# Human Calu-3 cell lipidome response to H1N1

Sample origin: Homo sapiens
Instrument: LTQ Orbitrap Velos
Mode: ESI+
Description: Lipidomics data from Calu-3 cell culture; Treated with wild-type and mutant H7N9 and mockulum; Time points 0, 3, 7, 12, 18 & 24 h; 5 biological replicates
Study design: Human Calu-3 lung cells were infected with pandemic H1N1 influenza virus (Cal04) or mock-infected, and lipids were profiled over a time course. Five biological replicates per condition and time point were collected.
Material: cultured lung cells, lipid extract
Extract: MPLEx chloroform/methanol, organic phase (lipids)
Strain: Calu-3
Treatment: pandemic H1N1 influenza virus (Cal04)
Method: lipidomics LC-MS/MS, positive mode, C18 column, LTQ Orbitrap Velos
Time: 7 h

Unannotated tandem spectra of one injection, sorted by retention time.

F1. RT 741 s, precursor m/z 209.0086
99.0827 4
113.0616 4
131.1400 16
149.0295 20
149.9781 9
165.1058 5
167.1291 11
167.9341 3
177.1598 4
181.2020 4
191.1514 100
192.8615 96
194.0172 9
195.0102 8

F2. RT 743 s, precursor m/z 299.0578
97.9226 15
105.0321 33
105.0688 20
111.0425 35
159.1103 16
187.0716 14
199.0700 100
211.1428 30
221.0964 20
227.9223 80
253.1912 50
268.0816 15
276.8136 40
281.1873 23

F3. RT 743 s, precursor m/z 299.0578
101.1235 4
199.0239 100
211.2127 3
221.2491 4
243.1841 7
253.2691 17
256.0030 5
257.1471 5
267.0392 5
281.1606 20
282.1291 9
283.0529 46

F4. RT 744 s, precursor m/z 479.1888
147.1149 3
149.0341 4
179.0444 6
181.0236 37
193.0598 4
245.0901 4
369.1777 100
391.1021 3
423.1277 4
447.1632 19
479.1889 10

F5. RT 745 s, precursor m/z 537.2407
90.8644 3
110.8409 4
118.1279 4
147.0782 9
149.0428 25
150.0409 7
154.1415 4
167.0535 5
181.0235 6
219.1707 13
267.8233 4
281.0472 20
282.0475 21
290.8930 4
299.0588 19
300.0581 23
322.9112 7
360.0266 5
369.1772 100
371.0126 4
416.0329 20
419.8459 12
447.1613 16
478.8578 14
479.1945 5

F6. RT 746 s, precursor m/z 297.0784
91.0533 9
95.0845 19
97.0996 10
105.0322 100
109.1002 11
121.1006 10
124.1461 7
184.9099 7
190.9906 7
191.0826 12
219.0769 23
241.1038 15
261.2169 9
269.1269 10
279.1100 7
279.2284 52
280.1240 12
281.0472 99

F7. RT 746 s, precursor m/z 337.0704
91.0532 1
96.0434 1
98.9830 1
105.0320 1
141.0680 3
151.0132 7
159.0781 3
163.0132 12
169.0735 1
175.0129 6
181.0235 3
187.0135 1
227.0434 5
237.1680 1
239.0432 2
254.9790 1
257.0537 1
259.0726 1
322.2339 1
337.0705 100

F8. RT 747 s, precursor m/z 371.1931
111.0425 4
116.9665 13
129.0529 3
175.0129 41
181.0235 4
195.0332 29
231.0745 20
259.0692 18
268.2596 6
285.0057 8
315.1313 100

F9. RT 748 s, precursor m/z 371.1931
129.0813 4
146.9786 4
241.2255 6
259.1530 21
268.2426 5
315.1058 100
355.0736 18

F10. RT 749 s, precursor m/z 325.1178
104.9908 100
205.1259 42
219.0740 6
221.1620 13
229.2083 7
233.1993 4
247.1817 13
251.2186 4
255.1056 5
265.0533 7
269.2240 4
281.0586 4
289.3051 4
293.1382 4
297.1270 55
307.1675 46
308.1954 4
325.1142 6

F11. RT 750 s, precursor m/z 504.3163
100.1109 7
108.0431 59
142.1493 5
156.0663 7
184.0701 7
224.8038 7
369.1667 10
375.1664 100
407.8976 7
431.2291 58
464.9805 6
487.2930 20

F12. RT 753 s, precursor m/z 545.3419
146.0370 25
147.1147 14
299.0947 12
315.0352 9
368.8939 14
371.1280 13
386.3464 9
416.1358 11
435.5216 16
447.7610 10
448.6963 15
457.1225 9
469.3213 20
482.8865 11
485.3559 19
487.4058 44
490.2553 10
499.2578 14
500.4851 10
501.1366 10
503.4248 12
508.6590 14
509.6769 10
519.0761 11
527.4096 100
528.2993 40
536.1968 23
536.8792 11

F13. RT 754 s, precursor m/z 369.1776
147.0362 7
180.9156 100
189.1204 3
249.1508 7
257.1974 3
267.2648 3
281.0450 8
309.1313 7
311.1097 34
313.0584 43
327.0753 21
333.2911 4
351.1920 37
352.3373 4

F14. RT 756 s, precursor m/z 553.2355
371.2490 3
372.0917 5
468.2586 7
479.3347 3
480.2944 11
482.1263 3
493.0763 15
495.2580 100
495.9876 6
508.9221 6
534.4684 6
535.3006 18
536.1628 42
542.0573 8
544.1340 3

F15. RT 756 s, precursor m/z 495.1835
127.0139 10
179.0444 11
181.0235 29
195.0390 9
209.0544 8
227.0437 5
257.0535 3
283.1055 18
313.1157 52
369.1777 91
383.0602 6
439.1223 100
495.1837 79

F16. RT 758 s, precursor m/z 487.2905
319.1047 19
375.1667 100
431.2281 15

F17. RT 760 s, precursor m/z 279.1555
95.0844 32
107.0842 6
109.0999 27
121.0996 16
123.0786 5
123.1152 23
131.0829 4
133.0994 8
135.1150 11
137.0932 4
137.1309 13
147.1161 7
149.0214 100
149.0951 6
149.1313 6
161.1312 5
163.1449 5
165.1257 5
179.0347 4
195.1354 7
201.0441 6
219.2103 4
243.2076 7
252.8970 4
255.9100 7
261.0894 7
261.2180 19
261.2468 4

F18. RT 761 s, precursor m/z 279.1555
109.1212 3
123.0759 4
149.1039 27
167.1002 4
181.0878 4
187.2062 4
195.1322 9
204.1105 7
205.0777 100
209.0070 4
219.1274 7
223.1172 3
233.1735 6
236.7369 3
243.2251 18
261.3006 47

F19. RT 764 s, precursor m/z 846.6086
339.1396 3
562.2683 10
564.2258 18
605.5831 4
639.7428 5
659.6788 5
661.5210 100
662.2563 4
759.5872 13
762.2377 6
823.3235 4
828.4709 6
829.2351 6

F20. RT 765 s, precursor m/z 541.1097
184.1433 1
201.0378 3
341.2222 2
357.1133 2
371.0967 2
379.4562 1
447.4101 1
448.6906 1
453.1606 1
456.1531 3
457.0986 1
459.1304 1
467.1466 1
479.4097 1
480.5574 2
481.1884 5
494.7460 3
496.1996 26
497.0301 3
498.2166 2
505.3250 1
508.1538 1
522.7521 7
523.4957 17
524.2526 8
532.2056 5
533.0457 2
541.1091 100

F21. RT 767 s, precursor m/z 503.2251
217.0957 18
297.1212 1
353.1828 7
371.1939 1
447.1631 25
503.2246 100

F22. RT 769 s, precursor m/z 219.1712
99.0161 11
101.1068 8
107.1451 6
121.0688 18
137.8682 12
142.9661 5
145.0331 45
149.1080 18
158.9617 12
161.0410 9
177.9431 67
182.8274 10
191.1173 49
201.0951 100
202.0437 50
204.2577 8
207.9296 11

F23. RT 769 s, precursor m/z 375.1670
263.0434 47
319.1051 100
375.1671 56

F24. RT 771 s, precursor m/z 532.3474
319.1051 13
375.1672 100
431.2287 26
487.2905 3

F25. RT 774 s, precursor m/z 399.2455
98.9831 10
101.0949 14
111.0428 4
124.9983 5
143.0085 22
199.0702 100
299.1579 21
343.1259 6

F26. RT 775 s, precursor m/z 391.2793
148.9515 86
166.9757 17
261.0782 24
279.0767 100
373.2189 8

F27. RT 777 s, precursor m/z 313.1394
91.0531 100
95.0847 6
101.0582 7
105.0322 28
109.0997 4
111.0428 16
115.0524 4
129.0529 12
149.0213 64
183.0989 11
193.0985 25
201.0431 8
217.0970 6
255.8857 5
257.2436 3
283.0283 3

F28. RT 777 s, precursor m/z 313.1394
91.0055 18
105.0912 4
149.0309 15
183.1795 8
205.0551 100
209.1441 4
235.0896 5
239.0381 16
253.2074 4
295.2499 16

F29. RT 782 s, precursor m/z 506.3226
265.2641 4
321.2098 7
352.1752 6
445.4959 4
446.9896 8
450.2846 10
462.7897 4
489.3295 100
490.4062 3

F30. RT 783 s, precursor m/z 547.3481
288.2085 4
361.4380 7
362.2586 38
422.3581 4
474.0903 7
487.2039 100
488.3406 14
489.4754 4
502.5174 5
504.2150 3
505.0380 4
512.5729 4
515.3776 5
516.9347 6
529.3348 35
530.4120 15
538.2057 6

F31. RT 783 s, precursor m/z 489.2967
319.1052 4
320.1082 13
321.1112 15
375.1666 11
376.1706 64
377.1731 100
432.2331 4
433.1459 3
433.2343 19

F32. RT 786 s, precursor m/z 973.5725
263.1107 4
319.1710 9
375.1660 52
431.2119 46
487.3112 100

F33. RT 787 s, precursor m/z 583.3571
252.1224 9
309.1819 4
339.0831 7
340.9654 5
399.2870 6
436.4089 6
445.4810 8
453.2970 4
465.1022 6
496.3676 6
498.2948 8
501.3368 9
520.5129 5
522.0075 12
523.2157 16
525.3224 100
527.3091 4
540.7937 18
547.0593 5
548.4191 5
551.2751 6
553.7891 13
561.2811 11
564.5802 7
565.2526 21
566.2448 16
571.9186 11
575.4995 8

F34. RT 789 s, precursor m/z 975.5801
319.1050 13
320.1109 9
375.1666 90
376.1705 100
377.1728 35
431.2278 25
432.2317 42
433.2345 15
488.2959 5
531.2549 8
544.3295 3

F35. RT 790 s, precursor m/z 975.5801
263.1844 4
319.1545 6
320.1387 10
375.1427 35
376.2127 54
377.1584 18
431.2076 29
432.2889 52
433.3199 16
487.3175 69
488.3027 100
489.3194 44
944.7870 4
957.4691 5

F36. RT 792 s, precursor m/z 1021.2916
541.1360 13
542.1392 12
543.1298 100
1003.6572 4

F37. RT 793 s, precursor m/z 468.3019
184.0202 89
450.3178 77
451.3539 100

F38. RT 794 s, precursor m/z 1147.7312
459.3952 17
518.8030 15
531.5073 84
533.3797 66
547.1276 48
557.0035 17
563.6210 44
591.2816 18
691.4288 16
791.4138 69
844.5704 20
860.0768 25
882.5786 16
918.3138 15
947.1393 64
958.5917 14
1000.9773 18
1051.4827 26
1062.5754 95
1063.4319 34
1085.5979 24
1087.9933 43
1102.8492 100
1103.9890 35
1114.1479 34
1120.6566 55
1124.2399 35
1134.4956 35

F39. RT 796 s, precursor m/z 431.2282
98.9829 12
263.0430 8
319.1047 57
375.1668 100

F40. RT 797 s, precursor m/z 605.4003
95.0844 100
97.0999 72
109.0999 97
111.1156 42
121.0994 38
123.1151 48
135.1150 56
137.1311 23
149.1303 18
151.1459 18
153.1250 16
165.1606 16
168.0401 10
197.9050 12
205.7627 11
215.2475 12
247.2375 22
265.2491 89
267.2646 30
270.0302 11
331.8325 10
375.1494 39
415.4550 11
431.2138 20
432.2222 14
509.2813 12
563.2129 33
564.2202 16

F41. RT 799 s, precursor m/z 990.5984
382.0069 26
388.9179 32
503.6970 80
579.6898 42
628.8746 51
697.3708 21
747.4561 27
778.6083 27
824.2908 22
844.3843 25
850.6171 21
864.3722 26
873.2904 21
897.2064 42
898.5721 22
900.8287 68
903.4583 31
933.9729 24
937.1708 31
942.9611 100
945.6139 68
946.4805 34
949.3839 47
951.2340 26
968.5431 44
971.9906 48
973.1094 84
979.2988 94

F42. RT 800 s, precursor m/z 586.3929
353.3015 4
361.2593 5
389.4232 4
431.2404 13
435.2692 7
467.4994 6
471.3676 6
472.3154 5
481.4142 5
486.3164 5
487.3797 54
504.0944 9
523.3135 5
525.2614 41
526.3453 100
527.2847 16
529.2466 7
541.6462 4
544.4892 10
545.2341 42
547.3371 7
551.1013 9
554.5302 5
568.6078 36
569.3778 60
577.2310 5
578.0912 9
586.3860 40

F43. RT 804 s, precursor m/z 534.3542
319.1047 10
320.1082 20
321.1111 17
375.1673 19
376.1704 83
377.1728 100
432.2306 7
433.2344 22

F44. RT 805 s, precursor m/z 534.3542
431.3389 3
432.2368 4
433.2847 21
488.3572 12
489.3504 100
534.3534 4

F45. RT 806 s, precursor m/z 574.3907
93.0087 4
133.0843 9
174.0782 4
204.1605 4
209.2350 4
210.7831 5
274.1210 6
315.3126 4
375.1679 100
376.1524 8
418.6586 4
431.2297 68
462.4805 5
487.2899 23
545.3323 6

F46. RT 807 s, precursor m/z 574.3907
273.0849 4
318.3936 3
326.1878 4
385.3571 4
416.1702 4
431.1939 13
486.2745 5
487.2961 100
488.4190 4
511.3651 7
514.2578 8
516.3589 5
529.8187 6
530.5971 3
547.0955 4
556.4293 64
557.3804 52
566.0063 8

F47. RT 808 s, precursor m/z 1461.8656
319.8385 19
729.1033 28
754.5766 66
755.2894 27
773.3440 34
864.0518 24
866.5463 36
912.3774 60
974.6627 100
977.3232 24
1013.6710 31
1040.6639 24
1057.6733 66
1128.6611 49
1154.4653 17
1205.4083 28
1240.8315 47
1278.8751 24
1342.6067 43
1377.0791 20
1379.5765 35
1392.1703 56
1394.0425 35
1412.9264 97
1415.2137 53
1427.0741 16
1432.9161 34
1445.1365 29

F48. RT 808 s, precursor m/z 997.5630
501.9942 3
509.2713 58
510.2747 100
511.2782 57
531.2520 4
683.2855 3
941.5015 4
959.5027 5

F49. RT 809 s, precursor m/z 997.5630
509.2711 60
510.2864 100
511.2624 57
940.5898 5
941.6028 5
997.5659 3

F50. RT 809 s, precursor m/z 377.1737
263.0434 11
264.0467 35
265.0488 48
319.1039 3
320.1085 33
321.1110 100
377.1731 55

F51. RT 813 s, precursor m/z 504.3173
158.9042 3
166.1189 3
319.1007 6
320.1046 3
341.7793 3
375.1671 38
376.1703 100
415.1880 4
431.2227 23
432.2310 77
488.2935 24
